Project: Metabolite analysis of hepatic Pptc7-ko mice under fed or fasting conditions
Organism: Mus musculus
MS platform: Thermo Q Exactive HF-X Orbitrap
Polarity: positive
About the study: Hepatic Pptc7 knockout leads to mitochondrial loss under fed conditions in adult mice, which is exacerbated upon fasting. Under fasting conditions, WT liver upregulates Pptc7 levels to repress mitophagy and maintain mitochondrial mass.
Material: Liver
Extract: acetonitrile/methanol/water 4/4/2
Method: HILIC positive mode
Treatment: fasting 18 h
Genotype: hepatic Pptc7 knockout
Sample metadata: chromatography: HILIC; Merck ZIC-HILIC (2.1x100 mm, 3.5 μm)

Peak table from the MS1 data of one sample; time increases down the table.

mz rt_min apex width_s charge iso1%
123.385 23.30 3.3e5 8 - -
67.042 23.30 2.8e5 11 - -
255.232 23.30 2.4e5 39 - -
219.135 23.31 3.3e5 15 - -
134.071 23.33 1.9e6 15 - -
160.074 23.33 6.5e5 4 - -
150.102 23.33 4.9e5 9 - -
106.040 23.33 4.6e5 6 - -
111.079 23.34 3.1e6 24 - -
178.109 23.34 3.0e6 40 1 11
112.064 23.34 2.8e6 5 - -
100.040 23.34 2.4e6 19 - -
150.066 23.34 7.2e5 15 - -
136.076 23.34 2.9e5 26 - -
68.037 23.35 2.9e5 16 - -
126.042 23.35 2.9e5 16 - -
124.112 23.36 6.3e5 21 - -
126.094 23.37 1.2e6 9 - -
176.093 23.37 3.7e5 6 - -
123.056 23.38 1.2e6 12 - -
123.749 23.38 1.0e6 6 - -
83.050 23.38 8.7e5 11 - -
138.098 23.38 8.5e5 19 - -
162.090 23.38 7.7e5 30 - -
86.061 23.38 6.5e5 47 - -
122.746 23.38 5.9e5 14 - -
123.104 23.38 3.7e5 37 - -
72.069 23.39 1.5e6 5 - -
169.072 23.39 7.9e5 22 - -
150.098 23.39 4.9e5 15 - -
124.159 23.39 4.6e5 11 - -
109.064 23.39 3.9e5 29 - -
110.060 23.39 3.3e5 16 - -
83.061 23.41 2.3e6 3 - -
123.151 23.41 3.0e5 11 - -
140.077 23.42 5.6e5 18 - -
164.118 23.43 2.8e5 16 - -
125.080 23.43 3.1e5 5 - -
96.069 23.44 6.7e5 2 - -
160.074 23.44 6.5e5 4 - -
119.061 23.45 3.1e5 3 - -
83.050 23.46 8.0e5 8 - -
135.054 23.47 4.5e5 6 - -
83.061 23.48 2.6e6 3 - -
97.077 23.48 1.6e6 2 - -
70.066 23.48 8.4e5 17 - -
136.082 23.49 1.5e6 3 - -
126.094 23.50 7.2e5 2 - -
196.119 23.50 2.4e5 10 - -
123.168 23.51 2.0e6 12 - -
84.057 23.51 9.9e5 3 - -
122.993 23.51 6.3e5 10 - -
82.101 23.51 6.0e5 12 - -
82.042 23.51 2.6e5 9 - -
123.056 23.53 8.5e5 3 - -
127.014 23.54 9.2e5 20 - -
124.014 23.55 4.5e5 16 - -
123.008 23.55 3.9e5 6 - -
98.048 23.56 3.1e6 2 - -
81.070 23.56 5.5e5 28 - -
115.076 23.56 4.8e5 21 - -
123.056 23.59 7.1e5 3 - -
125.084 23.60 3.2e6 2 - -
98.048 23.60 3.0e6 4 - -
95.061 23.62 2.5e6 7 - -
97.077 23.62 2.0e6 4 - -
122.071 23.62 1.9e6 5 - -
96.069 23.62 1.1e6 4 - -
147.079 23.62 1.1e6 21 - -
148.087 23.62 1.1e6 5 - -
160.074 23.62 8.7e5 4 - -
175.098 23.62 7.8e5 4 - -
109.076 23.62 6.9e5 5 - -
173.082 23.62 6.1e5 4 - -
200.093 23.62 5.4e5 5 - -
119.061 23.62 5.1e5 5 - -
100.076 23.62 4.9e5 76 - -
188.093 23.62 4.9e5 3 - -
111.092 23.62 3.7e5 2 - -
148.074 23.62 3.6e5 4 - -
146.071 23.62 3.1e5 8 - -
121.076 23.62 2.9e5 8 - -
144.056 23.62 2.5e5 5 - -
123.056 23.63 8.4e5 9 - -
106.040 23.64 6.3e5 4 - -
126.094 23.64 6.0e5 5 - -
147.066 23.64 6.0e5 5 - -
69.045 23.64 4.9e5 4 - -
123.749 23.66 7.1e5 3 - -
123.414 23.66 6.7e5 7 - -
122.746 23.66 6.5e5 7 - -
79.030 23.67 2.1e6 45 - -
100.040 23.67 2.0e6 17 - -
124.062 23.67 2.8e5 10 - -
125.084 23.68 3.0e6 6 - -
68.050 23.69 2.8e6 7 - -
196.119 23.73 2.4e5 6 - -
124.177 23.77 1.2e6 3 - -
123.056 23.77 6.1e5 2 - -
116.071 23.79 2.5e5 48 - -
98.048 23.81 2.9e6 11 - -
123.996 23.82 8.2e5 3 - -
126.094 23.82 6.6e5 17 - -
124.112 23.82 3.9e5 24 - -
123.168 23.83 2.4e6 3 - -
123.997 23.83 1.9e6 2 - -
122.990 23.83 1.7e6 2 - -
82.101 23.83 7.5e5 3 - -
122.992 23.83 6.9e5 8 - -
82.004 23.83 5.1e5 3 - -
200.093 23.83 3.8e5 6 - -
127.112 23.83 2.6e5 76 - -
123.056 23.84 7.7e5 5 - -
83.061 23.85 3.2e6 8 1 9
95.061 23.85 1.9e6 6 - -
122.071 23.85 1.4e6 4 - -
97.076 23.85 1.3e6 3 - -
96.069 23.85 1.1e6 6 - -
160.074 23.85 6.8e5 5 - -
175.098 23.85 5.9e5 4 - -
106.040 23.85 5.5e5 5 - -
121.076 23.85 2.8e5 11 - -
111.092 23.85 2.5e5 5 - -
188.093 23.85 2.4e5 9 - -
147.066 23.86 4.1e5 4 - -
91.030 23.87 6.2e5 38 - -
148.074 23.87 3.9e5 8 - -
122.059 23.87 2.9e5 28 - -
123.056 23.88 7.2e5 6 - -
98.048 23.90 3.1e6 7 - -
123.168 23.91 1.2e6 9 - -
124.177 23.91 1.1e6 7 - -
92.037 23.92 1.5e6 10 - -
84.056 23.92 1.4e6 19 - -
122.071 23.94 1.2e6 3 - -
97.076 23.94 1.2e6 3 - -
160.074 23.94 6.4e5 4 - -
124.062 23.94 3.5e5 21 - -
96.069 23.95 1.1e6 2 - -
83.050 23.95 8.5e5 43 - -
123.104 23.97 4.4e5 11 - -
122.746 23.98 4.8e5 6 - -
123.998 23.99 7.5e5 5 - -
107.050 23.99 3.0e5 23 - -
126.094 24.00 5.2e5 4 - -
123.008 24.00 3.1e5 4 - -
82.102 24.00 3.1e5 3 - -
113.096 24.01 2.4e5 47 - -
98.048 24.04 2.9e6 5 - -
99.045 24.08 3.1e5 36 - -
97.077 24.10 8.8e5 4 - -
98.048 24.13 2.9e6 5 - -
123.007 24.13 3.7e5 6 - -
124.014 24.14 3.2e5 12 - -
123.168 24.16 1.4e6 7 - -
84.056 24.16 1.3e6 21 - -
124.177 24.16 1.2e6 7 - -
95.056 24.16 6.7e5 5 - -
67.042 24.16 2.6e5 5 - -
83.061 24.17 2.1e6 6 - -
105.045 24.17 9.4e5 4 - -
104.037 24.17 6.2e5 5 - -
119.061 24.17 3.1e5 5 - -
97.077 24.18 9.5e5 3 - -
96.069 24.18 8.1e5 4 - -
148.087 24.18 8.0e5 3 - -
109.076 24.18 4.4e5 2 - -
111.092 24.18 3.4e5 7 - -
126.094 24.21 6.8e5 24 - -
122.746 24.21 5.7e5 10 - -
123.750 24.21 4.9e5 10 - -
122.990 24.22 1.0e6 6 - -
123.997 24.22 8.1e5 7 - -
95.061 24.25 1.9e6 2 - -
97.077 24.25 1.7e6 3 - -
122.071 24.25 1.2e6 2 - -
175.098 24.25 5.1e5 2 - -
122.992 24.28 9.2e5 2 - -
123.999 24.28 7.5e5 5 - -
95.056 24.28 7.4e5 10 - -
82.101 24.28 6.1e5 3 - -
82.006 24.28 3.3e5 2 - -
68.050 24.31 2.8e6 36 - -
98.048 24.31 2.8e6 4 - -
95.061 24.33 1.9e6 7 - -
122.071 24.33 1.3e6 7 - -
148.087 24.33 9.4e5 7 - -
96.069 24.33 9.1e5 9 - -
160.074 24.33 8.1e5 9 - -
106.040 24.33 6.8e5 3 - -
159.067 24.33 6.8e5 4 - -
147.066 24.33 6.6e5 4 - -
173.082 24.33 6.5e5 4 - -
175.098 24.33 5.7e5 5 - -
146.071 24.33 4.0e5 5 - -
188.093 24.33 3.9e5 5 - -
80.038 24.34 8.8e5 32 - -
119.061 24.35 3.4e5 18 - -
152.082 24.35 2.6e5 32 - -
69.045 24.36 4.5e5 5 - -
